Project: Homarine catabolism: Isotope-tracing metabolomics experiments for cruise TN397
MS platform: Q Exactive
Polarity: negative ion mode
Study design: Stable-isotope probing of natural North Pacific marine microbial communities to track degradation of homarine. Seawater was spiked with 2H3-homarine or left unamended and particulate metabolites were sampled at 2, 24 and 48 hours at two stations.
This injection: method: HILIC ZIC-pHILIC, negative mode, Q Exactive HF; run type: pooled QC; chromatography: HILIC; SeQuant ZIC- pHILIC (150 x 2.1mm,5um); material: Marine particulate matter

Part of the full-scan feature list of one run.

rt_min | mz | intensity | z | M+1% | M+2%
5.92 | 102.0549 | 2.1e5 | - | - | -
5.92 | 213.0891 | 1.3e5 | - | - | -
5.92 | 108.0323 | 4.9e4 | - | - | -
5.92 | 222.9698 | 4.7e4 | - | - | -
5.92 | 63.9913 | 3.9e4 | - | - | -
5.93 | 134.0588 | 7.8e4 | - | - | -
5.96 | 65.9974 | 4.4e5 | - | - | -
5.96 | 84.0192 | 2.6e5 | - | - | -
5.96 | 76.0028 | 1.9e5 | - | - | -
5.96 | 140.0456 | 1.7e5 | - | - | -
5.96 | 112.0506 | 1.6e5 | - | - | -
5.96 | 85.0396 | 1.4e5 | - | - | -
5.96 | 79.0290 | 1.4e5 | - | - | -
5.96 | 94.0036 | 1.3e5 | - | - | -
5.96 | 166.0616 | 1.2e5 | - | - | -
5.96 | 125.0711 | 1.0e5 | - | - | -
5.96 | 193.0726 | 9.3e4 | - | - | -
5.96 | 100.0029 | 9.3e4 | - | - | -
5.96 | 126.0299 | 9.2e4 | - | - | -
5.96 | 187.0732 | 9.0e4 | - | - | -
5.96 | 178.0616 | 8.8e4 | - | - | -
5.96 | 123.0302 | 8.7e4 | - | - | -
5.96 | 96.0192 | 7.6e4 | - | - | -
5.96 | 139.0614 | 7.6e4 | - | - | -
5.96 | 165.0406 | 7.0e4 | - | - | -
5.96 | 243.0999 | 6.9e4 | - | - | -
5.96 | 105.9824 | 6.1e4 | - | - | -
5.96 | 200.0574 | 5.9e4 | - | - | -
5.96 | 132.0193 | 5.8e4 | - | - | -
5.96 | 110.0713 | 5.4e4 | - | - | -
5.96 | 123.0384 | 4.3e4 | - | - | -
5.98 | 189.0889 | 6.3e4 | - | - | -
5.98 | 152.0822 | 4.6e4 | - | - | -
5.99 | 180.0776 | 5.2e4 | - | - | -
5.99 | 211.9120 | 4.3e4 | - | - | -
6.01 | 117.0196 | 1.3e5 | - | - | -
6.01 | 96.0444 | 7.3e4 | - | - | -
6.01 | 229.0842 | 7.2e4 | - | - | -
6.01 | 147.0555 | 6.3e4 | - | - | -
6.01 | 218.1045 | 5.3e4 | - | - | -
6.02 | 227.1049 | 7.2e4 | - | - | -
6.04 | 91.0389 | 1.8e5 | - | - | -
6.04 | 132.0387 | 5.1e4 | - | - | -
6.06 | 98.9657 | 3.0e5 | - | - | -
6.06 | 61.0272 | 1.2e5 | - | - | -
6.06 | 82.9598 | 6.1e4 | - | - | -
6.06 | 221.1545 | 5.7e4 | - | - | -
6.07 | 93.0334 | 3.7e5 | - | - | -
6.07 | 152.0379 | 7.0e4 | - | - | -
6.07 | 122.0543 | 5.8e4 | - | - | -
6.07 | 157.0115 | 5.5e4 | - | - | -
6.07 | 151.0391 | 4.6e4 | - | - | -
6.07 | 177.0411 | 4.4e4 | - | - | -
6.09 | 61.0027 | 1.9e5 | - | - | -
6.09 | 473.2833 | 4.7e4 | - | - | -
6.09 | 115.0057 | 4.5e4 | - | - | -
6.10 | 116.9334 | 4.4e4 | - | - | -
6.10 | 131.0605 | 3.4e4 | - | - | -
6.12 | 237.1243 | 3.9e5 | - | - | -
6.12 | 210.0591 | 1.4e5 | - | - | -
6.12 | 235.1212 | 9.7e4 | - | - | -
6.12 | 129.0296 | 5.5e4 | - | - | -
6.12 | 249.1819 | 5.2e4 | - | - | -
6.13 | 117.0546 | 4.3e4 | - | - | -
6.15 | 141.0296 | 5.5e4 | - | - | -
6.16 | 98.9657 | 3.4e5 | - | - | -
6.16 | 82.9598 | 5.8e4 | - | - | -
6.16 | 176.0935 | 4.3e4 | - | - | -
6.18 | 91.0389 | 4.0e5 | - | - | -
6.18 | 140.0707 | 4.0e4 | - | - | -
6.18 | 164.0570 | 3.6e4 | - | - | -
6.19 | 151.0505 | 5.1e4 | - | - | -
6.21 | 293.1765 | 7.4e4 | - | - | -
6.21 | 147.0555 | 5.4e4 | - | - | -
6.22 | 61.0362 | 7.9e4 | - | - | -
6.22 | 228.0697 | 5.3e4 | - | - | -
6.22 | 131.0434 | 3.6e4 | - | - | -
6.24 | 136.0394 | 2.1e5 | - | - | -
6.24 | 159.0304 | 5.7e4 | - | - | -
6.24 | 152.0822 | 5.6e4 | - | - | -
6.24 | 193.0728 | 5.4e4 | - | - | -
6.24 | 132.0195 | 5.1e4 | - | - | -
6.24 | 169.0512 | 4.9e4 | - | - | -
6.24 | 137.0711 | 4.7e4 | - | - | -
6.24 | 124.0141 | 4.3e4 | - | - | -
6.24 | 141.0660 | 4.1e4 | - | - | -
6.27 | 239.1399 | 6.7e4 | - | - | -
6.27 | 93.0195 | 6.3e4 | - | - | -
6.27 | 230.1046 | 5.5e4 | - | - | -
6.27 | 226.9479 | 4.1e4 | - | - | -
6.28 | 213.0889 | 7.8e4 | - | - | -
6.28 | 95.0682 | 5.4e4 | - | - | -
6.28 | 116.9335 | 3.5e4 | - | - | -
6.29 | 98.9656 | 3.2e5 | - | - | -
6.29 | 214.0803 | 1.0e5 | - | - | -
6.29 | 117.0193 | 6.1e4 | - | - | -
6.29 | 473.2834 | 3.6e4 | - | - | -
6.31 | 91.0209 | 2.6e5 | - | - | -
6.31 | 172.0067 | 2.3e5 | - | - | -
6.31 | 151.0392 | 4.1e4 | - | - | -
6.32 | 61.0270 | 1.1e5 | - | - | -
6.36 | 126.0299 | 7.0e4 | - | - | -
6.36 | 336.3276 | 5.7e4 | - | - | -
6.36 | 143.0353 | 4.9e4 | - | - | -
6.36 | 179.0932 | 3.8e4 | - | - | -
6.37 | 159.0767 | 6.1e4 | - | - | -
6.40 | 76.9868 | 4.2e5 | - | - | -
6.40 | 117.0546 | 4.0e4 | - | - | -
6.42 | 91.0209 | 2.9e5 | - | - | -
6.42 | 61.0271 | 8.2e4 | - | - | -
6.42 | 196.0624 | 5.0e4 | - | - | -
6.45 | 97.9584 | 6.3e4 | - | - | -
6.45 | 199.1699 | 5.2e4 | - | - | -
6.46 | 98.9657 | 3.5e5 | - | - | -
6.46 | 128.0343 | 2.0e5 | - | - | -
6.46 | 115.0138 | 6.1e4 | - | - | -
6.49 | 146.0462 | 8.2e4 | - | - | -
6.49 | 96.0444 | 6.5e4 | - | - | -
6.52 | 306.0582 | 1.0e5 | - | - | -
6.52 | 171.1384 | 7.9e4 | - | - | -
6.52 | 308.0482 | 6.8e4 | - | - | -
6.52 | 251.0786 | 6.1e4 | - | - | -
6.54 | 67.0289 | 4.6e5 | - | - | -
6.54 | 111.0189 | 4.6e5 | - | - | -
6.54 | 134.0714 | 4.5e5 | - | - | -
6.54 | 173.0826 | 4.2e5 | - | - | -
6.54 | 99.0189 | 4.1e5 | - | - | -
6.54 | 202.0729 | 3.8e5 | - | - | -
6.54 | 126.0663 | 3.3e5 | - | - | -
6.54 | 161.0459 | 3.1e5 | - | - | -
6.54 | 61.0174 | 3.0e5 | - | - | -
6.54 | 112.0398 | 3.0e5 | - | - | -
6.54 | 200.0937 | 2.7e5 | - | - | -
6.54 | 94.0400 | 2.7e5 | - | - | -
6.54 | 216.0889 | 2.7e5 | - | - | -
6.54 | 110.0430 | 2.6e5 | - | - | -
6.54 | 112.0505 | 2.6e5 | - | - | -
6.54 | 178.0615 | 2.5e5 | - | - | -
6.54 | 119.0240 | 2.5e5 | - | - | -
6.54 | 102.0549 | 2.4e5 | - | - | -
6.54 | 137.0459 | 2.4e5 | - | - | -
6.54 | 139.0615 | 2.3e5 | - | - | -
6.54 | 151.0616 | 2.3e5 | - | - | -
6.54 | 98.0348 | 2.3e5 | - | - | -
6.54 | 127.0502 | 2.2e5 | - | - | -
6.54 | 184.0623 | 2.2e5 | - | - | -
6.54 | 140.0456 | 2.2e5 | - | - | -
6.54 | 173.0461 | 2.2e5 | - | - | -
6.54 | 225.0891 | 2.2e5 | - | - | -
6.54 | 109.0508 | 2.2e5 | - | - | -
6.54 | 115.0502 | 2.0e5 | - | - | -
6.54 | 117.0195 | 1.9e5 | - | - | -
6.54 | 152.0457 | 1.9e5 | - | - | -
6.54 | 166.0615 | 1.9e5 | - | - | -
6.54 | 164.0821 | 1.8e5 | - | - | -
6.54 | 139.0504 | 1.8e5 | - | - | -
6.54 | 110.0713 | 1.7e5 | - | - | -
6.54 | 126.0299 | 1.6e5 | - | - | -
6.54 | 110.0237 | 1.6e5 | - | - | -
6.54 | 191.0933 | 1.6e5 | - | - | -
6.54 | 204.0887 | 1.6e5 | - | - | -
6.54 | 193.0725 | 1.5e5 | - | - | -
6.54 | 149.0824 | 1.5e5 | - | - | -
6.54 | 150.0301 | 1.4e5 | - | - | -
6.54 | 199.0733 | 1.4e5 | - | - | -
6.54 | 201.0889 | 1.3e5 | - | - | -
6.54 | 178.0728 | 1.3e5 | - | - | -
6.54 | 154.0613 | 1.3e5 | - | - | -
6.54 | 191.0569 | 1.3e5 | - | - | -
6.54 | 174.0667 | 1.2e5 | - | - | -
6.54 | 176.0822 | 1.2e5 | - | - | -
6.54 | 99.0553 | 1.2e5 | - | - | -
6.54 | 169.0513 | 1.2e5 | - | - | -
6.54 | 164.0571 | 1.2e5 | - | - | -
6.54 | 93.0447 | 1.1e5 | - | - | -
6.54 | 93.0193 | 1.1e5 | - | - | -
6.54 | 153.0660 | 1.0e5 | - | - | -
6.54 | 123.0302 | 1.0e5 | - | - | -
6.54 | 108.0444 | 9.6e4 | - | - | -
6.54 | 141.0660 | 9.3e4 | - | - | -
6.54 | 119.0478 | 9.2e4 | - | - | -
6.54 | 108.0323 | 9.1e4 | - | - | -
6.54 | 137.0711 | 8.7e4 | - | - | -
6.54 | 229.0844 | 8.7e4 | - | - | -
6.54 | 112.0141 | 8.5e4 | - | - | -
6.54 | 125.0710 | 8.4e4 | - | - | -
6.54 | 227.1047 | 7.7e4 | - | - | -
6.54 | 189.0887 | 7.6e4 | - | - | -
6.54 | 152.0820 | 7.5e4 | - | - | -
6.54 | 205.0727 | 7.5e4 | - | - | -
6.54 | 176.0934 | 7.1e4 | - | - | -
6.54 | 129.0295 | 6.8e4 | - | - | -
6.54 | 114.0550 | 6.7e4 | - | - | -
6.54 | 98.9633 | 6.0e4 | - | - | -
6.54 | 336.3275 | 6.0e4 | - | - | -
6.54 | 124.0588 | 5.9e4 | - | - | -
6.54 | 154.9466 | 5.5e4 | - | - | -
6.54 | 119.0433 | 3.8e4 | - | - | -
6.58 | 243.0622 | 2.5e5 | - | - | -
6.60 | 199.1700 | 4.0e4 | - | - | -
6.61 | 279.0390 | 4.5e4 | - | - | -
6.64 | 116.0342 | 5.8e4 | - | - | -
6.64 | 88.0392 | 3.9e4 | - | - | -
6.66 | 61.0049 | 7.2e4 | - | - | -
6.66 | 103.0290 | 4.8e4 | - | - | -
6.66 | 223.0735 | 4.6e4 | - | - | -
6.66 | 242.1043 | 4.0e4 | - | - | -
6.66 | 170.0466 | 3.6e4 | - | - | -
6.67 | 76.0028 | 9.9e4 | - | - | -
6.67 | 211.0735 | 5.8e4 | - | - | -
6.67 | 131.0434 | 4.9e4 | - | - | -
6.67 | 237.0892 | 3.8e4 | - | - | -
6.69 | 117.0194 | 8.9e4 | - | - | -
6.69 | 158.0353 | 3.9e4 | - | - | -
6.71 | 214.0801 | 9.5e4 | - | - | -
6.72 | 61.0360 | 9.8e4 | - | - | -
6.74 | 248.7662 | 4.7e4 | - | - | -
6.75 | 118.9409 | 6.0e4 | - | - | -
6.77 | 80.0242 | 8.6e4 | - | - | -
6.77 | 215.1047 | 5.7e4 | - | - | -
6.77 | 221.1544 | 4.8e4 | - | - | -
6.77 | 78.9657 | 4.4e4 | - | - | -
6.77 | 227.0578 | 3.6e4 | - | - | -
6.78 | 61.0269 | 8.7e4 | - | - | -
6.78 | 140.9852 | 5.8e4 | - | - | -
6.84 | 298.9569 | 1.2e5 | - | - | -
6.84 | 77.9684 | 4.6e4 | - | - | -
6.86 | 61.0043 | 8.3e4 | - | - | -
6.87 | 76.9868 | 4.7e5 | - | - | -
6.87 | 172.0621 | 4.7e5 | - | - | -
6.87 | 189.0776 | 4.5e5 | - | - | -
6.87 | 146.0715 | 4.5e5 | - | - | -
6.87 | 149.0460 | 4.4e5 | - | - | -
6.87 | 121.0397 | 4.2e5 | - | - | -
6.87 | 177.0775 | 4.2e5 | - | - | -
6.87 | 96.0556 | 4.2e5 | - | - | -
6.87 | 108.0192 | 3.9e5 | - | - | -
6.87 | 119.0240 | 3.9e5 | - | - | -
6.87 | 160.0621 | 3.9e5 | - | - | -
6.87 | 173.0826 | 3.8e5 | - | - | -
6.87 | 144.0558 | 3.8e5 | - | - | -
6.87 | 133.0397 | 3.7e5 | - | - | -
6.87 | 200.0937 | 3.4e5 | - | - | -
6.87 | 134.0714 | 3.3e5 | - | - | -
6.87 | 184.0622 | 3.1e5 | - | - | -
6.87 | 161.0825 | 3.0e5 | - | - | -
6.87 | 158.0465 | 3.0e5 | - | - | -
6.87 | 79.9561 | 2.9e5 | - | - | -
6.87 | 198.0781 | 2.9e5 | - | - | -
6.87 | 225.0892 | 2.9e5 | - | - | -
6.87 | 179.0568 | 2.9e5 | - | - | -
6.87 | 98.9657 | 2.9e5 | - | - | -
6.87 | 202.0730 | 2.8e5 | - | - | -
6.87 | 216.0888 | 2.7e5 | - | - | -
6.87 | 151.0617 | 2.7e5 | - | - | -
6.87 | 89.0133 | 2.7e5 | - | - | -
6.87 | 161.0459 | 2.7e5 | - | - | -
6.87 | 178.0616 | 2.5e5 | - | - | -
6.87 | 190.0728 | 2.5e5 | - | - | -
6.87 | 174.0778 | 2.4e5 | - | - | -
6.87 | 185.0827 | 2.3e5 | - | - | -
6.87 | 160.0508 | 2.3e5 | - | - | -
6.87 | 165.0774 | 2.3e5 | - | - | -
6.87 | 146.0350 | 2.3e5 | - | - | -
6.87 | 152.0457 | 2.2e5 | - | - | -
6.87 | 139.0503 | 2.2e5 | - | - | -
6.87 | 173.0461 | 2.1e5 | - | - | -
6.87 | 215.1047 | 2.0e5 | - | - | -
6.87 | 137.0347 | 2.0e5 | - | - | -
6.87 | 94.0399 | 1.9e5 | - | - | -
6.87 | 201.0778 | 1.9e5 | - | - | -
6.87 | 117.0197 | 1.9e5 | - | - | -
6.87 | 188.0573 | 1.9e5 | - | - | -
6.87 | 213.0884 | 1.8e5 | - | - | -
6.87 | 188.0934 | 1.8e5 | - | - | -
6.87 | 159.0292 | 1.8e5 | - | - | -
6.87 | 164.0458 | 1.8e5 | - | - | -
6.87 | 137.0824 | 1.7e5 | - | - | -
6.87 | 112.0505 | 1.7e5 | - | - | -
6.87 | 149.0824 | 1.7e5 | - | - | -
6.87 | 193.0726 | 1.7e5 | - | - | -
6.87 | 127.0502 | 1.7e5 | - | - | -
6.87 | 166.0616 | 1.7e5 | - | - | -
6.87 | 201.0890 | 1.6e5 | - | - | -
6.87 | 123.0189 | 1.6e5 | - | - | -
6.87 | 200.0573 | 1.5e5 | - | - | -
6.87 | 183.0670 | 1.5e5 | - | - | -
6.87 | 122.0713 | 1.5e5 | - | - | -
6.87 | 210.0782 | 1.5e5 | - | - | -
6.87 | 191.0933 | 1.5e5 | - | - | -
6.87 | 158.0715 | 1.5e5 | - | - | -
6.87 | 204.0887 | 1.5e5 | - | - | -
6.87 | 104.0243 | 1.5e5 | - | - | -
6.87 | 110.0712 | 1.4e5 | - | - | -
6.87 | 174.0666 | 1.3e5 | - | - | -
6.87 | 241.0843 | 1.3e5 | - | - | -
6.87 | 228.0889 | 1.2e5 | - | - | -
6.87 | 126.0663 | 1.2e5 | - | - | -
6.87 | 203.0933 | 1.2e5 | - | - | -
6.87 | 117.0447 | 1.1e5 | - | - | -
6.87 | 68.0242 | 1.1e5 | - | - | -
6.87 | 176.0823 | 1.1e5 | - | - | -
6.87 | 115.0291 | 1.1e5 | - | - | -
6.87 | 151.0505 | 1.1e5 | - | - | -
6.87 | 239.1051 | 1.1e5 | - | - | -
6.87 | 176.0572 | 1.0e5 | - | - | -
6.87 | 95.9750 | 9.7e4 | - | - | -
6.87 | 211.0734 | 9.3e4 | - | - | -
6.87 | 230.1046 | 8.9e4 | - | - | -
6.87 | 205.0727 | 8.8e4 | - | - | -
6.87 | 243.1000 | 8.8e4 | - | - | -
6.87 | 170.0465 | 8.2e4 | - | - | -
6.87 | 96.0444 | 5.7e4 | - | - | -
6.87 | 97.0032 | 3.9e4 | - | - | -
6.87 | 143.0705 | 3.9e4 | - | - | -
6.89 | 125.9897 | 1.4e5 | - | - | -
6.90 | 171.1383 | 5.7e4 | - | - | -
6.90 | 215.0095 | 5.0e4 | - | - | -
6.90 | 122.9747 | 5.0e4 | - | - | -
6.90 | 112.0029 | 4.0e4 | - | - | -
6.92 | 169.0976 | 1.8e5 | - | - | -
6.92 | 115.0058 | 6.6e4 | - | - | -
6.92 | 226.9450 | 4.3e4 | - | - | -
6.94 | 129.0377 | 3.0e5 | - | - | -
6.94 | 61.0271 | 1.1e5 | - | - | -
6.94 | 169.0512 | 7.5e4 | - | - | -
6.95 | 98.9657 | 3.0e5 | - | - | -
6.95 | 129.0184 | 6.0e4 | - | - | -
6.95 | 123.0302 | 3.7e4 | - | - | -
6.98 | 96.0556 | 2.6e5 | - | - | -
6.98 | 123.0666 | 1.1e5 | - | - | -
6.98 | 137.0454 | 5.8e4 | - | - | -
6.98 | 137.0710 | 5.1e4 | - | - | -
6.98 | 97.9583 | 4.8e4 | - | - | -
7.00 | 199.1697 | 4.9e4 | - | - | -
7.01 | 125.0710 | 6.5e4 | - | - | -
7.03 | 135.0302 | 3.6e5 | - | - | -
7.03 | 117.0195 | 8.9e4 | - | - | -
7.03 | 337.9063 | 5.9e4 | - | - | -
7.03 | 336.0796 | 5.8e4 | - | - | -
7.03 | 122.9747 | 5.3e4 | - | - | -
7.03 | 228.0696 | 4.8e4 | - | - | -
7.03 | 93.0002 | 4.5e4 | - | - | -
7.03 | 308.0483 | 4.2e4 | - | - | -
7.03 | 189.0888 | 3.9e4 | - | - | -
7.04 | 148.0429 | 9.4e4 | - | - | -
7.04 | 222.9698 | 4.2e4 | - | - | -
7.04 | 85.0031 | 4.0e4 | - | - | -
7.06 | 61.0044 | 7.5e4 | - | - | -
7.09 | 139.0157 | 2.9e5 | - | - | -
7.09 | 98.9657 | 2.7e5 | - | - | -
7.09 | 235.1212 | 5.7e4 | - | - | -
7.09 | 211.9122 | 4.4e4 | - | - | -
7.09 | 249.1774 | 4.2e4 | - | - | -
7.12 | 130.0401 | 4.7e5 | 1 | 10 | -
7.12 | 117.0194 | 6.0e4 | - | - | -
7.12 | 147.0303 | 5.7e4 | - | - | -
7.12 | 137.0710 | 5.2e4 | - | - | -
7.12 | 191.0570 | 4.7e4 | - | - | -
7.14 | 146.0715 | 2.1e5 | - | - | -
7.14 | 164.0651 | 5.5e4 | - | - | -
7.14 | 199.0733 | 5.5e4 | - | - | -
7.14 | 137.0539 | 4.2e4 | - | - | -
7.14 | 237.0893 | 4.1e4 | - | - | -
7.15 | 248.7661 | 4.7e4 | - | - | -
7.17 | 126.0299 | 6.6e4 | - | - | -
7.17 | 109.0049 | 6.5e4 | - | - | -
7.17 | 155.0010 | 5.7e4 | - | - | -
7.18 | 80.0106 | 4.8e4 | - | - | -
7.18 | 96.0444 | 4.0e4 | - | - | -
7.20 | 203.0932 | 5.2e4 | - | - | -
7.21 | 154.9466 | 4.9e4 | - | - | -
7.23 | 98.9657 | 3.1e5 | - | - | -
7.23 | 151.0392 | 5.7e4 | - | - | -
7.23 | 213.0879 | 5.3e4 | - | - | -
7.26 | 155.0355 | 6.6e4 | - | - | -
7.26 | 147.0304 | 5.3e4 | - | - | -
7.26 | 61.0057 | 5.0e4 | - | - | -
7.26 | 93.0276 | 4.9e4 | - | - | -
7.26 | 115.0138 | 4.1e4 | - | - | -
7.27 | 61.0026 | 1.7e5 | - | - | -
7.27 | 157.0113 | 5.2e4 | - | - | -
7.29 | 169.0513 | 5.0e4 | - | - | -
7.31 | 226.0833 | 6.7e4 | - | - | -
7.31 | 140.9852 | 5.2e4 | - | - | -
7.31 | 336.0795 | 4.8e4 | - | - | -
7.32 | 116.0342 | 5.5e4 | - | - | -
7.32 | 293.1764 | 4.9e4 | - | - | -
7.35 | 214.0797 | 9.2e4 | - | - | -
7.35 | 119.0344 | 7.2e4 | - | - | -
7.35 | 170.0464 | 4.3e4 | - | - | -
7.37 | 98.9657 | 3.7e5 | - | - | -
7.37 | 122.9747 | 5.0e4 | - | - | -
7.37 | 108.0444 | 3.7e4 | - | - | -
7.38 | 129.0548 | 5.9e4 | - | - | -
7.38 | 93.0195 | 5.7e4 | - | - | -
7.38 | 61.0098 | 5.4e4 | - | - | -
7.40 | 76.9868 | 4.0e5 | - | - | -
7.40 | 188.0573 | 7.9e4 | - | - | -
7.40 | 80.0242 | 6.2e4 | - | - | -
